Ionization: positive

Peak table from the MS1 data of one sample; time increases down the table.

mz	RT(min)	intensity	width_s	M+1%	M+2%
609.599	15.71	4.1e1	5	-	-
601.535	15.71	2.4e1	6	-	-
471.331	15.71	1.7e1	4	-	-
784.545	15.71	1.2e1	4	-	-
650.647	15.72	7.0e1	11	-	-
537.510	15.72	4.3e1	11	-	-
678.674	15.72	3.7e1	4	-	-
511.496	15.72	3.4e1	4	-	-
633.597	15.72	3.3e1	5	-	-
626.541	15.72	2.8e1	6	-	-
143.065	15.72	2.5e1	4	-	-
136.022	15.72	1.2e1	5	-	-
646.622	15.73	5.8e1	5	-	-
520.478	15.73	5.4e1	8	-	-
549.508	15.73	4.3e1	19	-	-
544.481	15.73	2.9e1	6	-	-
728.704	15.73	2.6e1	3	-	-
694.628	15.73	1.6e1	5	-	-
744.729	15.73	1.3e1	5	-	-
595.587	15.74	4.4e1	15	-	-
686.628	15.74	3.4e1	3	-	-
146.982	15.74	3.3e1	7	-	-
138.979	15.74	1.9e1	6	-	-
624.630	15.75	6.2e1	14	-	-
520.471	15.75	5.8e1	13	-	-
535.492	15.75	3.6e1	13	-	-
243.886	15.75	3.5e1	8	-	-
631.579	15.75	2.9e1	6	-	-
443.331	15.75	1.8e1	4	-	-
644.598	15.75	6.7e1	10	50	-
494.458	15.75	5.0e1	11	-	-
600.536	15.75	5.0e1	20	-	-
591.559	15.75	4.9e1	4	-	-
605.577	15.75	4.3e1	15	-	-
656.602	15.75	4.1e1	20	-	-
642.583	15.75	3.7e1	6	-	-
649.631	15.75	3.5e1	10	-	-
659.633	15.75	3.0e1	4	-	-
456.454	15.75	1.7e1	5	-	-
430.909	15.75	1.7e1	5	-	-
517.441	15.75	1.3e1	4	-	-
471.472	15.75	1.1e1	7	-	-
782.555	15.76	6.0e1	11	-	-
662.644	15.76	5.7e1	3	-	-
607.596	15.76	5.5e1	7	-	-
541.551	15.76	4.9e1	11	-	-
495.471	15.76	2.1e1	9	-	-
498.493	15.77	5.0e1	4	-	-
482.468	15.77	4.7e1	5	-	-
551.532	15.77	4.5e1	4	-	-
427.322	15.77	3.1e1	3	-	-
556.559	15.77	3.1e1	4	-	-
598.520	15.77	3.0e1	4	-	-
470.461	15.77	2.9e1	4	-	-
492.457	15.77	2.7e1	3	-	-
574.517	15.78	6.7e1	12	-	-
569.570	15.78	5.0e1	6	-	-
603.563	15.78	4.1e1	10	-	-
480.443	15.78	3.3e1	5	-	-
629.564	15.78	3.2e1	14	-	-
158.963	15.78	2.9e1	11	-	-
692.676	15.78	2.7e1	4	-	-
521.479	15.78	2.7e1	8	-	-
637.632	15.79	4.0e1	10	-	-
672.636	15.79	3.6e1	9	-	-
523.486	15.79	2.7e1	4	-	-
571.568	15.79	2.0e1	4	-	-
512.510	15.80	6.5e1	15	-	-
526.528	15.80	6.3e1	7	-	-
617.569	15.80	3.5e1	3	-	-
513.500	15.80	2.2e1	4	-	-
689.666	15.80	1.9e1	5	-	-
265.964	15.80	1.2e1	4	-	-
539.528	15.80	5.3e1	6	-	-
609.593	15.80	4.3e1	3	-	-
783.549	15.80	3.6e1	8	-	-
514.517	15.80	2.8e1	2	-	-
468.442	15.80	2.7e1	5	-	-
659.622	15.80	2.7e1	4	-	-
143.064	15.80	2.6e1	5	-	-
395.219	15.81	6.2e1	4	-	-
546.496	15.81	6.1e1	4	-	-
593.575	15.81	4.9e1	7	-	-
684.631	15.81	3.4e1	12	-	-
704.692	15.81	3.2e1	8	-	-
101.506	15.81	2.3e1	9	-	-
395.207	15.82	5.1e1	6	-	-
676.658	15.82	5.0e1	5	-	-
647.615	15.82	4.2e1	6	-	-
145.956	15.82	3.6e1	9	-	-
543.551	15.82	1.7e1	4	-	-
534.488	15.83	6.9e1	12	-	-
636.633	15.83	6.4e1	7	-	-
577.537	15.83	5.1e1	12	-	-
575.528	15.83	4.3e1	7	-	-
712.653	15.83	1.8e1	6	-	-
472.488	15.83	1.7e1	4	-	-
105.954	15.83	1.6e1	4	-	-
476.409	15.83	1.5e1	5	-	-
707.481	15.83	1.2e1	3	-	-
